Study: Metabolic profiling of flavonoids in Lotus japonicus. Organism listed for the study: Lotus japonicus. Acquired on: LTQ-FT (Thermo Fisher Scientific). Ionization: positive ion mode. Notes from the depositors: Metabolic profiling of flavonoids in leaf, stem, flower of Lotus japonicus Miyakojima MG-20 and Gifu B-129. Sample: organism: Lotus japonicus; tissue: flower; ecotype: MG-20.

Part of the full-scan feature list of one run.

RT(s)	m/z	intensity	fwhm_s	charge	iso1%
467	1139.6172	1.3e5	2	-	-
499	1123.6441	1.6e5	2	-	-
546	1123.6375	1.3e5	7	-	-
557	1140.6540	1.2e5	186	-	-
566	235.1792	1.2e5	5	-	-
581	1123.6426	1.8e5	2	-	-
588	1123.6356	1.2e5	2	-	-
588	1139.6502	1.9e5	153	-	-
601	201.1255	3.2e5	3	-	-
603	1123.6382	1.2e5	3	-	-
620	1123.6344	1.6e5	3	-	-
620	215.0180	1.7e5	3	-	-
634	230.9913	2.2e5	3	-	-
637	378.0353	1.4e5	3	-	-
659	1123.6423	1.9e5	3	-	-
667	210.0600	2.0e5	3	-	-
677	1123.6360	1.8e5	5	-	-
682	1124.6421	1.2e5	4	-	-
686	1123.6102	1.6e5	3	-	-
722	1123.6085	2.1e5	5	-	-
729	378.0339	1.4e5	3	-	-
743	613.1590	1.6e5	12	1	17
745	627.1749	1.6e5	27	-	-
758	1123.6405	2.9e5	4	-	-
758	279.1549	1.6e5	23	1	11
764	1123.6431	2.9e5	3	-	-
770	1123.6411	2.3e5	4	-	-
770	249.2078	1.4e5	3	-	-
781	1123.6447	1.3e5	5	-	-
783	609.2682	1.6e5	4	-	-
808	1123.6413	2.2e5	3	-	-
824	609.2645	1.4e5	3	-	-
827	609.2698	1.4e5	3	-	-
829	1123.6337	2.6e5	4	-	-
831	627.1745	1.4e5	10	1	22
833	1123.5985	2.6e5	4	-	-
836	434.2018	1.3e5	9	1	21
839	609.2706	1.5e5	3	-	-
842	1123.6399	1.7e5	5	-	-
853	268.1098	1.8e6	4	-	-
854	609.2683	1.2e5	3	-	-
855	1123.6278	2.9e5	5	-	-
858	268.1053	3.6e6	3	1	1
862	1124.6407	1.3e5	4	-	-
868	1123.6349	2.6e5	3	-	-
869	268.1410	1.8e5	3	-	-
869	1123.6120	1.9e5	5	-	-
869	609.2671	1.3e5	4	-	-
872	641.1900	2.6e5	16	1	32
872	321.0987	1.3e5	12	2	29
878	1124.6358	1.7e5	5	-	-
880	641.1762	1.5e5	4	-	-
881	1123.6380	2.7e5	3	-	-
883	609.2651	1.2e5	4	-	-
890	609.2687	1.5e5	3	1	35
892	1123.6356	2.6e5	8	-	-
896	1123.7387	1.9e5	3	-	-
899	1124.6431	1.9e5	3	-	-
903	270.1557	1.5e5	3	-	-
905	1139.6504	1.3e5	197	-	-
908	1123.6154	2.5e5	3	-	-
909	641.1902	7.4e5	8	1	21
910	321.0988	3.3e5	7	2	24
912	641.1757	6.9e5	2	-	-
924	609.2673	1.3e5	4	1	46
938	1123.6332	3.0e5	2	-	-
938	609.2648	1.5e5	4	-	-
939	1124.6179	1.2e5	4	-	-
940	378.0360	1.2e5	7	-	-
941	1123.6085	1.8e5	4	-	-
946	271.1868	1.2e5	3	-	-
952	1123.6409	4.7e5	3	-	-
954	1124.6450	2.5e5	2	-	-
954	609.2708	1.5e5	4	-	-
957	1123.7358	2.0e5	4	-	-
963	1123.6385	3.5e5	3	-	-
970	1123.6414	2.8e5	6	-	-
972	609.2678	1.3e5	3	-	-
979	609.2670	1.9e5	3	-	-
980	270.0958	5.8e5	3	-	-
983	495.2183	1.7e5	11	-	-
984	517.2002	1.6e5	11	1	20
985	514.1918	1.7e5	12	2	43
985	522.1779	1.3e5	13	2	46
986	637.7445	1.5e5	11	-	-
988	265.1387	9.2e5	3	1	2
988	1123.6286	6.1e5	3	-	-
992	270.0934	2.3e5	3	-	-
993	253.1144	1.7e5	3	-	-
995	231.1316	4.3e5	2	-	-
998	271.1894	1.3e5	3	-	-
1005	1123.6398	4.0e5	4	-	-
1009	1123.6475	2.6e5	3	-	-
1038	378.0340	1.4e5	3	-	-
1039	1124.6129	1.9e5	3	-	-
1050	1123.6456	3.9e5	2	-	-
1054	1123.6456	3.8e5	4	-	-
1054	271.1865	1.4e5	3	-	-
1060	1124.6521	3.1e5	2	-	-
1060	271.1870	1.3e5	3	-	-
